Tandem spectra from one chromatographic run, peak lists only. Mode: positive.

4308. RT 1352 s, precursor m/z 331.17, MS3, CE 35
{"peakList": [[128.9770, 21], [130.0443, 51], [147.0411, 100], [157.0467, 8], [184.9106, 31], [244.2326, 18], [295.2548, 58], [296.2374, 6], [301.2884, 49], [313.2953, 86]]}

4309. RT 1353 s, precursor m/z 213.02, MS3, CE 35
{"peakList": [[185.0653, 100]]}

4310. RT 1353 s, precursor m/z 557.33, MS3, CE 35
{"peakList": [[226.0954, 16], [323.1505, 26], [328.2228, 27], [345.2180, 52], [355.2164, 22], [424.3375, 17], [452.3047, 100], [460.3392, 98], [470.3925, 32], [539.3992, 54]]}

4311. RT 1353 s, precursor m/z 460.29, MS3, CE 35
{"peakList": [[198.0149, 5], [209.1488, 5], [217.1112, 5], [226.1105, 98], [355.2747, 100], [363.2727, 9], [373.0684, 10], [425.1946, 8], [442.2547, 57], [443.1550, 62]]}

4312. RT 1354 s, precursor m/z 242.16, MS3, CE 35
{"peakList": [[83.0012, 9], [129.0887, 5], [196.1578, 100]]}

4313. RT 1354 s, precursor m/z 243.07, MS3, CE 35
{"peakList": [[131.9791, 12], [196.0649, 17], [197.0149, 100], [224.9828, 84]]}

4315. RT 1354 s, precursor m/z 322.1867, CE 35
{"peakList": [[157.0767, 10], [158.0914, 5], [175.0463, 18], [190.1361, 13], [262.1686, 8], [263.2146, 16], [287.1015, 11], [305.2236, 100]]}

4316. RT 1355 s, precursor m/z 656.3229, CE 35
{"peakList": [[355.2343, 9], [422.2471, 16], [460.2979, 74], [461.3463, 29], [551.3870, 73], [552.3157, 44], [557.3780, 100], [558.2939, 64], [638.3575, 24], [639.3605, 22]]}

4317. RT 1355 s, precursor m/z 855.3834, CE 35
{"peakList": [[354.2167, 48], [372.1540, 5], [577.4907, 4], [580.4556, 4], [594.2862, 70], [595.3381, 3], [597.3768, 100], [612.3454, 84], [837.3330, 28]]}

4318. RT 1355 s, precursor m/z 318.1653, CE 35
{"peakList": [[201.0720, 29], [207.1390, 5], [260.1390, 3], [261.1769, 7], [284.1628, 100], [302.0251, 98], [303.1173, 12], [311.1703, 9]]}

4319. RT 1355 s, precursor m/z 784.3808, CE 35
{"peakList": [[452.3231, 20], [551.3565, 64], [588.3326, 93], [589.3740, 30], [620.3743, 25], [638.3622, 47], [685.4017, 100], [686.4216, 55], [766.4595, 38], [767.4199, 43]]}

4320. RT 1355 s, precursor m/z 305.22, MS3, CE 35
{"peakList": [[157.9648, 19], [190.0789, 21], [259.1579, 23], [262.1748, 100], [288.1398, 46]]}

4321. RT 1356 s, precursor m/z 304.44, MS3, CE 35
{"peakList": [[158.0209, 13], [189.9767, 8], [244.2004, 9], [245.1606, 22], [259.2330, 23], [262.1459, 100], [270.2084, 3], [287.1558, 22], [288.2351, 37]]}

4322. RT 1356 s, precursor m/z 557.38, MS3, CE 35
{"peakList": [[241.1021, 14], [323.2851, 16], [328.2150, 22], [345.2346, 50], [355.1940, 16], [452.3033, 100], [453.2681, 18], [460.2438, 88], [470.3743, 28], [539.3693, 71]]}

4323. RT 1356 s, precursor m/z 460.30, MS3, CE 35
{"peakList": [[209.2550, 4], [226.0374, 86], [258.1094, 6], [345.3196, 4], [355.2025, 100], [363.1990, 11], [425.6038, 3], [442.2068, 58], [443.2943, 56]]}

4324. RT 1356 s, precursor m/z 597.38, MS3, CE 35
{"peakList": [[226.2459, 5], [326.3902, 3], [336.6750, 5], [354.1861, 100], [355.0724, 4], [372.1628, 9], [451.2020, 5], [562.4489, 6], [579.2592, 5], [580.3781, 14]]}

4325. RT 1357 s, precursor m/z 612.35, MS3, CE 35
{"peakList": [[226.0027, 10], [354.1331, 41], [369.1898, 32], [387.1443, 19], [437.1868, 16], [448.2930, 13], [465.1844, 20], [483.4823, 13], [594.3178, 100], [595.3426, 38]]}

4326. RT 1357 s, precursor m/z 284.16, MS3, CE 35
{"peakList": [[155.1454, 3], [171.0684, 100], [267.2224, 29]]}

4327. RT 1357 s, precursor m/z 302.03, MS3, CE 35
{"peakList": [[102.3157, 5], [243.0406, 6], [272.0650, 6], [274.3152, 6], [284.1644, 100]]}

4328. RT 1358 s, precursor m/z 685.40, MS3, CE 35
{"peakList": [[424.4299, 23], [452.1984, 88], [453.2812, 24], [473.3026, 71], [539.2336, 50], [588.3581, 56], [589.3430, 20], [650.6078, 25], [667.3300, 100], [668.4719, 61]]}

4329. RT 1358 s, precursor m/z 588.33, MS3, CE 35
{"peakList": [[226.0940, 26], [327.1370, 11], [345.1857, 23], [355.2263, 58], [363.0845, 20], [424.2272, 16], [442.1816, 100], [553.3171, 49], [570.3711, 67], [571.3666, 56]]}

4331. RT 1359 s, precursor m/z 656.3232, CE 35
{"peakList": [[226.0951, 5], [355.2292, 7], [422.2796, 15], [442.3441, 5], [452.2634, 4], [460.3048, 59], [551.3250, 68], [557.3082, 100], [638.3739, 24], [639.2511, 5]]}

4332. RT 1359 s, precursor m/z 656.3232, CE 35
{"peakList": [[355.2330, 7], [422.3088, 17], [460.2923, 69], [461.2896, 18], [551.3580, 73], [552.3506, 27], [557.3875, 100], [558.3549, 41], [638.4086, 22], [639.4246, 17]]}

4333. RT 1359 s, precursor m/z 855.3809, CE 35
{"peakList": [[354.2418, 44], [372.2123, 4], [466.1700, 4], [580.3570, 4], [594.2996, 62], [595.3184, 4], [597.3640, 100], [612.2884, 73], [836.5412, 4], [837.3453, 33]]}

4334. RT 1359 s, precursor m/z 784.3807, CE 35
{"peakList": [[551.3711, 58], [552.3710, 18], [588.3610, 87], [589.3685, 19], [620.3461, 23], [638.3682, 49], [685.4224, 100], [686.5142, 43], [766.4531, 33], [767.3933, 37]]}

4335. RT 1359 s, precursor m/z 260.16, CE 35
{"peakList": [[146.9696, 5], [242.1759, 100], [243.1940, 91]]}

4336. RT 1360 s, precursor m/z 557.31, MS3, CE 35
{"peakList": [[241.1003, 13], [305.1827, 20], [323.2158, 18], [328.2158, 13], [345.3128, 45], [355.2739, 16], [452.3148, 100], [460.3386, 93], [470.3684, 34], [539.3985, 68]]}

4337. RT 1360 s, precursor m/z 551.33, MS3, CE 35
{"peakList": [[323.1258, 13], [389.2200, 8], [406.2086, 6], [417.2012, 6], [434.1381, 6], [437.1870, 8], [452.2772, 77], [523.4232, 100], [533.4252, 9], [534.4339, 5]]}

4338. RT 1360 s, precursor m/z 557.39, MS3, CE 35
{"peakList": [[323.2337, 20], [328.1815, 23], [345.1975, 48], [355.2952, 19], [424.3118, 18], [452.3058, 100], [460.2322, 99], [461.2462, 17], [470.2986, 39], [539.3520, 59]]}

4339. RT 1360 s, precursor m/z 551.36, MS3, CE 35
{"peakList": [[323.3199, 16], [339.2618, 7], [355.3273, 9], [406.3757, 12], [434.2726, 14], [452.2505, 68], [454.3628, 10], [523.3854, 100], [533.2484, 10], [534.4576, 8]]}

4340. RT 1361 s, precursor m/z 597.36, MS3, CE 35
{"peakList": [[226.0307, 11], [244.2686, 5], [336.2062, 4], [337.2435, 10], [354.2863, 100], [355.2662, 9], [372.1950, 8], [451.0727, 5], [562.2836, 6], [580.3890, 21]]}

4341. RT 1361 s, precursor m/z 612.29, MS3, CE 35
{"peakList": [[226.0959, 8], [354.2691, 43], [386.2996, 8], [387.1956, 9], [448.2982, 12], [465.3455, 13], [466.2150, 10], [577.3464, 19], [594.3350, 100], [595.2592, 51]]}

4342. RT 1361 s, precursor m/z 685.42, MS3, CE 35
{"peakList": [[452.2180, 91], [473.3429, 46], [521.2679, 25], [539.3770, 100], [557.4167, 27], [588.3909, 76], [650.4976, 20], [667.5048, 95], [668.4578, 90], [669.4682, 25]]}

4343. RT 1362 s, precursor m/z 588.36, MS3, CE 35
{"peakList": [[226.0477, 39], [327.1964, 18], [345.2173, 20], [355.2109, 100], [424.1930, 24], [442.3204, 99], [552.3648, 16], [553.3762, 31], [570.3412, 97], [571.3010, 53]]}

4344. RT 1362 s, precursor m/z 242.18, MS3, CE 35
{"peakList": [[82.9774, 9], [129.0170, 3], [196.1587, 100], [224.1296, 4], [225.1835, 5]]}

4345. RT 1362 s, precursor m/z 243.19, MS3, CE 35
{"peakList": [[85.9483, 4], [132.0442, 11], [197.0410, 100], [215.1283, 4], [225.0119, 64], [226.1784, 4]]}

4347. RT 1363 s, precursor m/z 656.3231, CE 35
{"peakList": [[226.1426, 5], [355.2340, 7], [422.2842, 14], [442.2628, 6], [452.2675, 5], [460.3581, 54], [551.4011, 65], [557.3354, 100], [638.3316, 23], [639.5023, 5]]}

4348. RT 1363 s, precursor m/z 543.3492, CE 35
{"peakList": [[226.1859, 21], [244.1226, 74], [295.2370, 6], [313.2614, 13], [331.3037, 100], [397.2056, 5], [444.3879, 6], [507.0750, 6], [513.3621, 8], [525.4067, 100]]}

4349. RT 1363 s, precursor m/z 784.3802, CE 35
{"peakList": [[422.2400, 7], [452.3736, 13], [523.4016, 8], [551.3620, 52], [588.4344, 75], [620.3912, 25], [638.3940, 38], [685.4070, 100], [766.4399, 29], [767.5088, 19]]}

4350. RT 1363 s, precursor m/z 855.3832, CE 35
{"peakList": [[354.2142, 41], [483.2421, 4], [580.2327, 5], [594.2870, 66], [595.4230, 3], [597.3234, 100], [612.2921, 90], [837.2692, 31], [838.3778, 4]]}

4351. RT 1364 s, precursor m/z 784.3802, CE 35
{"peakList": [[551.3936, 58], [552.3494, 24], [588.3247, 91], [589.3526, 36], [620.3901, 25], [638.3621, 41], [685.3903, 100], [686.3734, 65], [766.4043, 33], [767.4445, 36]]}

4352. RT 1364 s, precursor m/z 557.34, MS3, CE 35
{"peakList": [[226.1573, 14], [323.2570, 22], [328.2463, 15], [345.1939, 58], [355.2474, 23], [424.3035, 23], [452.3499, 100], [460.3601, 95], [470.4281, 33], [539.3265, 64]]}

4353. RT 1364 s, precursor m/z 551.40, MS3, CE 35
{"peakList": [[323.2607, 12], [355.4517, 7], [406.2418, 7], [434.1765, 9], [437.2186, 9], [452.3663, 81], [454.3231, 11], [523.3320, 100], [533.2477, 8], [534.2739, 10]]}

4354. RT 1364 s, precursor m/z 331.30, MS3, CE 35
{"peakList": [[128.9912, 6], [130.0518, 39], [147.0810, 95], [157.0669, 10], [185.0212, 17], [277.3040, 7], [278.2968, 8], [295.2142, 36], [301.2437, 43], [313.2575, 100]]}

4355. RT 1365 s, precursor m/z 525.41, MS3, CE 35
{"peakList": [[226.2088, 32], [244.2639, 80], [268.3653, 23], [277.2628, 14], [295.3091, 100], [313.3281, 80], [397.4396, 20], [490.3879, 19], [495.4081, 49], [507.3868, 26]]}

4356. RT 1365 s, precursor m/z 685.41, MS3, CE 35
{"peakList": [[323.2828, 32], [424.3276, 20], [452.2491, 74], [473.2454, 31], [539.3768, 94], [557.2271, 32], [588.3814, 100], [650.3742, 27], [667.4160, 88], [668.4591, 81]]}

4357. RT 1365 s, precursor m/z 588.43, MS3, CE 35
{"peakList": [[226.1525, 18], [327.2242, 19], [345.2416, 13], [355.1602, 78], [363.1546, 14], [424.4780, 9], [442.3057, 100], [553.4099, 37], [570.3680, 72], [571.4179, 85]]}

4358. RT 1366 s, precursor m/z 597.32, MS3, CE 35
{"peakList": [[226.0387, 9], [337.0813, 6], [354.1911, 100], [355.1966, 8], [372.3046, 12], [451.3657, 3], [562.4835, 7], [579.3415, 4], [580.3254, 11]]}

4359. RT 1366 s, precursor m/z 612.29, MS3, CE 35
{"peakList": [[226.0054, 13], [354.2862, 37], [386.5986, 15], [387.4048, 9], [465.3596, 19], [466.2191, 9], [559.2061, 12], [577.4004, 41], [594.3599, 100], [595.3859, 49]]}

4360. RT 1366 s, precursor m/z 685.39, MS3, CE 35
{"peakList": [[323.2783, 28], [355.1458, 24], [452.3389, 63], [473.2928, 26], [521.3300, 28], [539.3788, 88], [557.4211, 22], [588.4573, 69], [667.3887, 80], [668.4473, 100]]}

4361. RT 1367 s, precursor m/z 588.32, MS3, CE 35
{"peakList": [[226.0734, 23], [327.2194, 12], [345.2777, 19], [355.2700, 58], [424.3308, 15], [442.2875, 100], [491.2438, 10], [553.3481, 48], [570.4202, 65], [571.2803, 79]]}

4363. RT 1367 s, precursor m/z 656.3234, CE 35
{"peakList": [[355.2187, 6], [422.3727, 12], [442.3438, 5], [452.2770, 5], [460.2686, 59], [523.2986, 5], [551.3598, 66], [557.3489, 100], [638.3375, 20], [639.4525, 5]]}

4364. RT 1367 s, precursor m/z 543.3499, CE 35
{"peakList": [[226.1651, 17], [244.1779, 63], [295.2079, 6], [313.2301, 11], [331.2327, 100], [444.4047, 6], [507.4852, 5], [508.3864, 6], [513.3471, 5], [525.3985, 85]]}

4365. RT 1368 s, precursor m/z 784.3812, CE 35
{"peakList": [[422.3173, 7], [442.3699, 7], [452.3272, 12], [551.3735, 48], [588.3357, 82], [620.3358, 26], [638.3907, 38], [685.4755, 100], [766.3899, 31], [767.4173, 19]]}

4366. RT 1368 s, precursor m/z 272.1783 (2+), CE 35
{"peakList": [[185.0408, 19], [213.0369, 46], [263.1422, 16], [331.3169, 100], [444.4187, 11]]}

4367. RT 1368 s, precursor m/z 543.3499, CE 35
{"peakList": [[226.1183, 19], [244.1491, 61], [245.2031, 10], [313.3110, 12], [331.2476, 100], [332.2924, 14], [507.1860, 9], [513.3040, 8], [525.3541, 78], [526.4229, 30]]}

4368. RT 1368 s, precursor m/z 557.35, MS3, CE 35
{"peakList": [[240.0942, 8], [323.1696, 23], [328.1705, 14], [345.2062, 40], [355.2588, 13], [442.3314, 7], [452.2551, 100], [460.2230, 87], [470.2194, 28], [539.4108, 55]]}

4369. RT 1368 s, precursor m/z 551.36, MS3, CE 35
{"peakList": [[323.2889, 14], [355.2365, 5], [389.2440, 6], [406.3597, 8], [434.3163, 7], [452.2576, 64], [454.3565, 10], [523.4402, 100], [533.3674, 7], [534.4470, 7]]}

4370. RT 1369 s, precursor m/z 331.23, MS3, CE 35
{"peakList": [[128.9936, 16], [130.1157, 55], [147.1003, 100], [157.0887, 7], [185.0938, 29], [203.1623, 5], [244.1848, 5], [295.2660, 73], [301.3104, 32], [313.2475, 70]]}

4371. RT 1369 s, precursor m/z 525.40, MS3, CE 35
{"peakList": [[226.2266, 33], [244.2457, 100], [295.2799, 67], [296.3507, 63], [313.1948, 71], [379.2075, 20], [454.4659, 20], [495.3672, 100], [507.4612, 69], [508.4792, 47]]}

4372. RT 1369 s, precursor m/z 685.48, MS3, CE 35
{"peakList": [[323.3359, 16], [424.2287, 22], [452.3581, 67], [473.2525, 25], [539.3618, 70], [557.4573, 44], [570.3099, 14], [588.3753, 100], [667.3632, 71], [668.4745, 74]]}

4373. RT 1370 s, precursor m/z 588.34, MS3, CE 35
{"peakList": [[209.2312, 10], [226.1004, 30], [327.2410, 11], [345.2205, 21], [355.2059, 68], [442.2759, 100], [552.7150, 19], [553.4225, 34], [570.3520, 75], [571.2742, 49]]}

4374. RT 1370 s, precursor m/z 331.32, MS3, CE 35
{"peakList": [[128.9734, 16], [130.0644, 41], [147.0659, 100], [157.0359, 10], [185.0541, 37], [244.2435, 10], [295.2538, 41], [296.2435, 6], [301.3007, 34], [313.2876, 63]]}

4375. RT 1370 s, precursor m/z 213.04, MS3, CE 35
{"peakList": [[185.0025, 100]]}

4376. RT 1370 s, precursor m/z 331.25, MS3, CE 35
{"peakList": [[129.1458, 20], [130.0492, 27], [147.0273, 100], [156.9990, 12], [185.0182, 22], [226.1018, 8], [244.2623, 12], [295.2346, 38], [301.2509, 19], [313.2833, 69]]}

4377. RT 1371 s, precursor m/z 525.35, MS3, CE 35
{"peakList": [[226.1494, 55], [244.1828, 96], [282.3890, 35], [295.2299, 100], [301.2565, 19], [313.3027, 76], [379.1300, 21], [408.5402, 25], [495.4838, 43], [507.5008, 49]]}

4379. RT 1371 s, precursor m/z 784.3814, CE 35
{"peakList": [[422.3549, 7], [452.4169, 13], [551.3681, 50], [570.3984, 7], [588.4442, 77], [620.3635, 23], [638.3979, 40], [685.3952, 100], [766.3884, 34], [767.4415, 19]]}

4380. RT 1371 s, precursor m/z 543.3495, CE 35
{"peakList": [[226.2104, 24], [244.2047, 64], [295.2091, 5], [300.2507, 5], [313.2039, 7], [331.1893, 100], [341.1116, 5], [507.6591, 4], [513.4094, 10], [525.4265, 84]]}

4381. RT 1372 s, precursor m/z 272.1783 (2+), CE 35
{"peakList": [[185.0610, 19], [213.0849, 45], [263.2065, 14], [331.3088, 100], [444.3955, 11]]}

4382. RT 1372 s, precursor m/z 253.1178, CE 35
{"peakList": [[119.9100, 86], [235.0742, 100]]}

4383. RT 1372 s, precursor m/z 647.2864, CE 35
{"peakList": [[190.0672, 5], [301.1831, 12], [319.1661, 60], [329.1537, 7], [444.2384, 8], [462.2756, 100], [611.3798, 7], [628.3414, 14], [629.3967, 26], [630.3504, 6]]}

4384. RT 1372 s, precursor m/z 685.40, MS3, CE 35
{"peakList": [[305.4055, 17], [424.3880, 31], [452.3135, 100], [473.2297, 41], [521.2871, 18], [539.3087, 58], [557.3056, 24], [588.3997, 90], [667.4075, 79], [668.3753, 87]]}

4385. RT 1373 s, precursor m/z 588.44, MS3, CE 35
{"peakList": [[226.1868, 21], [327.1627, 17], [345.1614, 15], [355.2805, 52], [363.1357, 22], [424.3415, 14], [442.3148, 100], [553.2944, 49], [570.3603, 99], [571.3690, 79]]}

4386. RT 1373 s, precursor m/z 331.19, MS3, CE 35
{"peakList": [[129.1859, 12], [130.0153, 48], [147.0578, 100], [184.8926, 16], [244.0906, 20], [265.3101, 10], [295.3802, 17], [296.4213, 8], [301.3796, 25], [313.2237, 56]]}

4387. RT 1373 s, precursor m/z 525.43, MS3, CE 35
{"peakList": [[244.2245, 100], [252.2140, 16], [278.2497, 22], [282.3027, 18], [295.2499, 48], [313.2635, 63], [495.4575, 61], [507.3355, 69], [508.3999, 24], [516.3120, 17]]}

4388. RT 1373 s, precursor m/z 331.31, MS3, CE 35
{"peakList": [[128.9151, 14], [130.0722, 42], [146.9862, 100], [156.9382, 7], [185.0916, 24], [203.1992, 10], [244.2542, 15], [295.2627, 49], [301.1688, 40], [313.2487, 88]]}

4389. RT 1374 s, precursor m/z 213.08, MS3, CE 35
{"peakList": [[185.1150, 100]]}

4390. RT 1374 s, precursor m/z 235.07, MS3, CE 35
{"peakList": [[119.9220, 100], [207.1053, 4]]}

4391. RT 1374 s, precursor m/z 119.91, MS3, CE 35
{"peakList": [[93.0483, 55], [102.8624, 100], [117.0673, 26]]}

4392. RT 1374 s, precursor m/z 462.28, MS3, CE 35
{"peakList": [[172.0271, 9], [172.9772, 15], [190.1254, 32], [266.1583, 4], [284.3104, 7], [301.2246, 17], [319.2343, 100], [426.2328, 8], [427.3140, 4], [444.2383, 20]]}

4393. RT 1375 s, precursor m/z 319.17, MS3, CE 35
{"peakList": [[173.0228, 31], [190.0969, 100], [301.2104, 27]]}

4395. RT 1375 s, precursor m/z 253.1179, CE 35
{"peakList": [[119.9865, 100], [235.0555, 99]]}

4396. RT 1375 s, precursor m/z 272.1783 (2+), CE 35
{"peakList": [[185.1116, 17], [213.0094, 45], [263.1242, 18], [331.2215, 100], [359.2786, 6], [444.3522, 13]]}

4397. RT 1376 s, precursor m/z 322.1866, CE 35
{"peakList": [[157.1119, 10], [158.1273, 4], [175.1349, 17], [190.1348, 13], [262.1324, 8], [263.2088, 17], [287.1415, 10], [304.2378, 18], [305.2502, 100], [313.1387, 5]]}

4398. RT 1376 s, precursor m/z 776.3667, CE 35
{"peakList": [[258.0471, 4], [276.1645, 3], [387.3027, 4], [483.3676, 4], [501.1260, 3], [518.3670, 13], [647.3088, 4], [758.3658, 100], [759.4684, 4]]}

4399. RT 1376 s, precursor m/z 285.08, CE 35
{"peakList": [[152.9415, 100], [257.3140, 4], [275.7508, 7]]}

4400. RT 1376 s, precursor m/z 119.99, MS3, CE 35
{"peakList": [[92.8636, 81], [94.2183, 38], [102.9986, 100]]}

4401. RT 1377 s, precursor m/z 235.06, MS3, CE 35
{"peakList": [[119.9234, 100], [207.0049, 4]]}

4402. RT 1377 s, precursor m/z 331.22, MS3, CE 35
{"peakList": [[129.0380, 13], [130.0053, 43], [147.0927, 100], [185.0587, 29], [203.1422, 6], [226.0416, 15], [244.1137, 14], [295.1660, 35], [301.3066, 45], [313.2829, 64]]}

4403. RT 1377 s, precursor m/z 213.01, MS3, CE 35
{"peakList": [[185.0873, 100]]}

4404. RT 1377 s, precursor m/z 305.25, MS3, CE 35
{"peakList": [[114.9873, 3], [158.0510, 16], [190.1340, 16], [244.1547, 7], [259.2097, 16], [262.1405, 100], [288.1749, 45]]}

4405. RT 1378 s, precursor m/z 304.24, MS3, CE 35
{"peakList": [[138.0128, 6], [158.0260, 25], [242.3249, 6], [244.4900, 40], [245.2446, 42], [246.2137, 5], [259.2280, 17], [262.2557, 100], [287.2225, 87], [288.1991, 55]]}

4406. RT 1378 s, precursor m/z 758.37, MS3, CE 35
{"peakList": [[243.0262, 44], [258.0661, 58], [276.1852, 77], [354.0832, 30], [455.0955, 19], [474.0615, 21], [518.3430, 100], [594.4840, 21], [722.8536, 37], [740.5184, 85]]}

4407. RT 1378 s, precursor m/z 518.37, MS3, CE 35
{"peakList": [[222.1348, 43], [240.1552, 36], [241.1724, 15], [258.2432, 100], [276.2335, 56], [313.0313, 21], [343.4939, 19], [372.0693, 46], [415.3466, 14], [482.4332, 23]]}

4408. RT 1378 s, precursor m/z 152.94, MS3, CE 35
{"peakList": [[136.0242, 100]]}

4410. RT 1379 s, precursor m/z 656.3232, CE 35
{"peakList": [[355.1911, 9], [422.3188, 16], [460.2831, 74], [461.3607, 24], [551.3878, 79], [552.3542, 33], [557.3537, 100], [558.3502, 50], [638.3829, 26], [639.3794, 21]]}

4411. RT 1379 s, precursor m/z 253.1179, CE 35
{"peakList": [[119.9753, 95], [235.0699, 100]]}

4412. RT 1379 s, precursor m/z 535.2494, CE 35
{"peakList": [[244.1354, 100], [275.1901, 30], [303.0951, 39], [320.1838, 24], [435.4435, 26], [457.4067, 17], [474.4220, 90], [517.2880, 18], [518.3389, 52], [519.4125, 55]]}

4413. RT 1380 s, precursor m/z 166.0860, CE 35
{"peakList": [[119.9728, 100], [148.8637, 9]]}

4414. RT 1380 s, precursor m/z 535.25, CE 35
{"peakList": [[227.1491, 4], [244.1053, 100], [315.0859, 4], [389.4008, 3], [474.4517, 3], [499.3455, 9], [500.2753, 4], [516.2700, 8], [517.2778, 10], [518.3741, 6]]}

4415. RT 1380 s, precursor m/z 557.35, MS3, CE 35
{"peakList": [[328.2618, 20], [345.2238, 50], [355.1928, 19], [424.2378, 19], [452.2986, 100], [453.3517, 22], [460.3176, 97], [470.3176, 28], [539.3348, 63], [540.3926, 29]]}

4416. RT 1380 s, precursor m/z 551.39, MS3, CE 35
{"peakList": [[323.3741, 13], [340.4288, 5], [389.3563, 7], [406.4002, 5], [434.3358, 7], [452.3245, 74], [454.3469, 11], [523.3560, 100], [533.2788, 13], [534.4053, 11]]}

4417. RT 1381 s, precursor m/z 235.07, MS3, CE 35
{"peakList": [[119.9550, 100], [207.1837, 5]]}

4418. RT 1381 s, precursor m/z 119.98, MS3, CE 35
{"peakList": [[92.9964, 100], [103.0628, 61]]}

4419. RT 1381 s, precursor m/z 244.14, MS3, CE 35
{"peakList": [[129.8834, 30], [147.0783, 51], [227.1219, 100]]}

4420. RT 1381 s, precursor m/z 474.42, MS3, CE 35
{"peakList": [[157.1378, 21], [275.1756, 71], [292.2325, 17], [303.2455, 100], [318.2189, 13], [320.2787, 72], [343.2380, 22], [417.4138, 57], [456.2604, 13], [457.4034, 79]]}

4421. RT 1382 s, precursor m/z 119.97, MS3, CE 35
{"peakList": [[90.9770, 6], [92.9859, 100], [103.0945, 64]]}

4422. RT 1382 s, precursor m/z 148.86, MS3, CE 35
{"peakList": [[130.9786, 100]]}

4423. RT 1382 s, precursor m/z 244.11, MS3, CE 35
{"peakList": [[130.0202, 10], [147.0284, 100], [226.2765, 11], [227.1957, 84]]}

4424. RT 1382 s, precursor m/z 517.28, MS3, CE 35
{"peakList": [[201.9329, 11], [230.9859, 14], [257.1050, 39], [292.2868, 10], [398.2494, 11], [451.0456, 13], [463.2175, 12], [481.1837, 58], [499.2433, 100], [500.4208, 10]]}

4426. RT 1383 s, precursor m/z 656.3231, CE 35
{"peakList": [[355.1960, 9], [422.2588, 17], [460.3069, 74], [461.3600, 29], [551.3316, 58], [552.3419, 47], [557.3658, 100], [558.3266, 64], [638.3879, 20], [639.4578, 21]]}

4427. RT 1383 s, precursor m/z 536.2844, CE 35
{"peakList": [[244.1139, 100], [245.2306, 14], [275.2275, 24], [303.2016, 27], [320.2679, 21], [435.4196, 23], [474.3148, 77], [517.2578, 13], [518.3494, 49], [519.3406, 48]]}

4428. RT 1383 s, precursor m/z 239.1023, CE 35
{"peakList": [[181.9866, 45], [193.0568, 100], [220.9631, 35]]}

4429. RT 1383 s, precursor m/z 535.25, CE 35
{"peakList": [[227.1455, 5], [244.0931, 100], [315.2426, 6], [389.1724, 6], [398.1813, 5], [416.2164, 5], [499.2895, 8], [516.4033, 8], [517.3111, 13], [518.3413, 10]]}

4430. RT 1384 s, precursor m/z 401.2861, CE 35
{"peakList": [[157.0258, 5], [157.9772, 6], [175.0261, 83], [198.9856, 10], [227.0847, 15], [365.6777, 12], [366.3565, 100], [383.2092, 18], [384.3633, 46], [391.9909, 10]]}

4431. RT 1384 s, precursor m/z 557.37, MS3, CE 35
{"peakList": [[226.1714, 16], [323.2477, 26], [328.2579, 24], [345.1880, 38], [452.2735, 100], [460.2101, 93], [461.3802, 21], [470.4174, 32], [539.3560, 65], [540.4001, 26]]}

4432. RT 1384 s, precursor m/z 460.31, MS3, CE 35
{"peakList": [[226.1123, 77], [345.2281, 4], [355.2204, 100], [363.2208, 9], [373.3195, 5], [407.3234, 5], [442.2413, 52], [443.3335, 43]]}

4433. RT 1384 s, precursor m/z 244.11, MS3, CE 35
{"peakList": [[129.9217, 13], [147.0282, 100], [226.0842, 13], [227.0997, 90]]}

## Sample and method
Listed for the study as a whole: food metagenome, blank sample
Acquired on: LTQ-FT (Thermo Fisher Scientific)
Sample: organism: food metagenome; food: Natto
Project: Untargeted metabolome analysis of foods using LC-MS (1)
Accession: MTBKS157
